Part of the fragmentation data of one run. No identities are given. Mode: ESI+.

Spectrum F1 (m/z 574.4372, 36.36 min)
> peak 253.0719 5
> peak 263.0300 4
> peak 301.1498 100
> peak 311.2753 57
> peak 415.3347 3
> peak 475.2995 8
> peak 489.3835 13
> peak 496.6037 3
> peak 497.5687 18
> peak 511.5542 5
> peak 529.6652 6
> peak 530.4352 3
> peak 539.4322 14
> peak 555.7068 11
> peak 556.4631 16
> peak 557.4239 62

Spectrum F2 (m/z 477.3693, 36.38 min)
> peak 123.0871 4
> peak 151.1899 4
> peak 179.0958 3
> peak 199.1202 3
> peak 205.1790 6
> peak 225.0611 3
> peak 235.1740 9
> peak 255.3210 7
> peak 281.2508 5
> peak 285.2849 3
> peak 293.3625 8
> peak 301.2997 6
> peak 333.2794 8
> peak 347.3359 3
> peak 353.3063 8
> peak 360.3218 3
> peak 366.3224 3
> peak 370.9810 8
> peak 377.8405 16
> peak 388.3385 7
> peak 389.3297 4
> peak 391.4154 4
> peak 406.3963 4
> peak 415.4239 7
> peak 416.4940 4
> peak 417.3870 22
> peak 419.3945 7
> peak 421.2832 23
> peak 422.6978 3
> peak 431.4455 11
> peak 435.3368 6
> peak 436.4156 3
> peak 442.6685 7
> peak 454.9443 5
> peak 459.4815 100
> peak 460.4024 30

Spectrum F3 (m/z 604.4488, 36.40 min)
> peak 132.1041 20
> peak 199.0189 17
> peak 217.2701 13
> peak 227.1438 11
> peak 233.1187 12
> peak 239.0094 7
> peak 249.0452 16
> peak 265.2917 18
> peak 298.8517 14
> peak 308.7088 8
> peak 318.8977 14
> peak 365.2883 7
> peak 370.3294 10
> peak 374.4076 7
> peak 383.3399 15
> peak 463.3603 17
> peak 464.3252 11
> peak 465.1660 7
> peak 473.4328 14
> peak 493.4425 10
> peak 498.3385 7
> peak 511.5653 14
> peak 519.3240 10
> peak 523.5661 9
> peak 530.6259 10
> peak 544.6586 17
> peak 545.4174 21
> peak 546.5619 19
> peak 551.5510 9
> peak 557.5196 10
> peak 568.7343 13
> peak 569.6226 21
> peak 576.5932 6
> peak 585.6030 7
> peak 586.6605 100
> peak 587.5020 33

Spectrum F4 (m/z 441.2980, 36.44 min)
> peak 111.0737 4
> peak 115.9626 4
> peak 207.2154 4
> peak 211.0009 5
> peak 217.0732 4
> peak 219.2128 10
> peak 221.2039 8
> peak 233.0790 6
> peak 245.1639 10
> peak 251.3130 5
> peak 257.2797 13
> peak 268.2527 5
> peak 271.3194 13
> peak 274.3341 6
> peak 287.2074 6
> peak 301.1955 10
> peak 315.2074 41
> peak 316.1313 9
> peak 321.3430 5
> peak 325.3966 5
> peak 329.1093 7
> peak 331.4108 5
> peak 336.1722 5
> peak 341.1867 10
> peak 355.7150 20
> peak 356.3994 7
> peak 357.3517 16
> peak 381.3865 15
> peak 382.3158 8
> peak 383.2894 14
> peak 396.7428 5
> peak 399.3471 8
> peak 404.4274 6
> peak 413.3230 10
> peak 423.3831 100
> peak 424.4131 54

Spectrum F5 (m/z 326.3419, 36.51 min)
> peak 85.0895 10
> peak 99.0872 13
> peak 130.0235 3
> peak 132.1349 6
> peak 175.0079 20
> peak 187.1455 4
> peak 197.9261 9
> peak 206.2138 7
> peak 215.1599 8
> peak 222.1483 8
> peak 227.2372 4
> peak 245.0160 5
> peak 248.1315 4
> peak 251.0470 100
> peak 263.2750 3
> peak 267.2878 6
> peak 268.2919 5
> peak 281.0938 12
> peak 282.1324 13
> peak 285.2706 8
> peak 292.7108 5
> peak 296.1953 8
> peak 309.3708 37
> peak 318.3028 14

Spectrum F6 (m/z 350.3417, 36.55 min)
> peak 97.1006 22
> peak 109.1036 11
> peak 110.0515 10
> peak 111.9828 24
> peak 156.1817 9
> peak 162.1495 20
> peak 165.1178 27
> peak 168.1306 33
> peak 195.1320 13
> peak 220.1906 10
> peak 226.2297 17
> peak 230.2222 28
> peak 234.8979 10
> peak 238.9891 27
> peak 247.2233 20
> peak 248.2445 14
> peak 290.2803 17
> peak 292.2344 22
> peak 314.2792 27
> peak 332.3949 76
> peak 333.3473 100

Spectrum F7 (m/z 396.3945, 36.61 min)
> peak 95.1176 3
> peak 111.0670 7
> peak 116.0945 5
> peak 123.9846 4
> peak 151.1012 9
> peak 165.2149 4
> peak 174.9827 3
> peak 179.1886 4
> peak 214.1977 6
> peak 224.1629 5
> peak 226.0858 4
> peak 242.2197 6
> peak 265.0228 4
> peak 282.3098 12
> peak 323.3131 6
> peak 335.2697 4
> peak 336.2886 14
> peak 337.3201 8
> peak 340.2986 7
> peak 350.3832 10
> peak 354.3606 4
> peak 360.2866 8
> peak 361.0932 6
> peak 378.3346 100
> peak 379.4177 30
> peak 380.1253 5

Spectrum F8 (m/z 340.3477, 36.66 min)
> peak 255.3186 3
> peak 304.3775 10
> peak 305.3672 45
> peak 323.3927 100

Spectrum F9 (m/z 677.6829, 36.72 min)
> peak 322.3738 5
> peak 323.3726 3
> peak 338.3818 51
> peak 339.3965 100
> peak 340.3800 49

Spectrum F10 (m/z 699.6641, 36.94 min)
> peak 239.2811 23
> peak 283.2216 38
> peak 297.3275 17
> peak 323.3058 15
> peak 369.3664 16
> peak 370.2302 43
> peak 371.3474 15
> peak 374.3968 16
> peak 383.3124 12
> peak 398.4813 18
> peak 445.4423 30
> peak 455.2929 18
> peak 459.0518 36
> peak 483.3372 79
> peak 505.5500 26
> peak 512.5634 18
> peak 514.1105 17
> peak 530.6522 34
> peak 540.6764 13
> peak 550.5624 17
> peak 575.5516 13
> peak 579.4101 21
> peak 601.8337 100
> peak 602.6260 16
> peak 605.7831 15
> peak 623.4374 46
> peak 629.6249 13
> peak 639.6932 41
> peak 640.6080 18
> peak 641.6786 30
> peak 655.6880 17
> peak 663.6168 51
> peak 667.5314 17
> peak 672.3676 70
> peak 681.7552 60
> peak 683.0217 53

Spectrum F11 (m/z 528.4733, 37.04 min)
> peak 123.1088 10
> peak 151.1244 11
> peak 178.9882 15
> peak 181.2219 12
> peak 211.0289 8
> peak 261.0943 11
> peak 270.2118 11
> peak 273.2233 8
> peak 277.2165 11
> peak 283.2653 9
> peak 294.2793 25
> peak 353.2023 19
> peak 400.3689 12
> peak 404.3182 23
> peak 410.2458 11
> peak 413.3951 33
> peak 417.4359 11
> peak 435.2007 10
> peak 441.3898 18
> peak 443.3969 35
> peak 446.4769 17
> peak 468.3949 8
> peak 469.0500 13
> peak 470.4937 28
> peak 472.1520 17
> peak 473.3899 16
> peak 476.6560 11
> peak 477.5338 19
> peak 483.3552 28
> peak 490.9460 18
> peak 493.4859 45
> peak 500.6784 9
> peak 510.4897 92
> peak 511.5764 100
> peak 513.2503 13
> peak 520.1538 61

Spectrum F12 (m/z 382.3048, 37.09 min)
> peak 135.1341 3
> peak 180.1209 4
> peak 217.1728 4
> peak 228.2198 4
> peak 257.0309 6
> peak 262.1954 3
> peak 278.3407 3
> peak 284.3416 100
> peak 322.2971 8
> peak 323.3925 8
> peak 326.2271 9
> peak 327.0724 4
> peak 336.4117 9
> peak 340.4021 4
> peak 350.0389 8
> peak 364.4221 53
> peak 365.3864 25

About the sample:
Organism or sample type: Homo sapiens
Instrument: LTQ Orbitrap Velos
Preparation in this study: MPLEx chloroform/methanol extraction of cells; lipid (organic) phase dried and analysed by LC-MS/MS on an LTQ Orbitrap Velos, HSS T3 column, positive mode.
Material: primary lung fibroblasts
Time: 12 h
Method: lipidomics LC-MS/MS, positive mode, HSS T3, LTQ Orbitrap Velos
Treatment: icMERS-CoV infection
Dataset: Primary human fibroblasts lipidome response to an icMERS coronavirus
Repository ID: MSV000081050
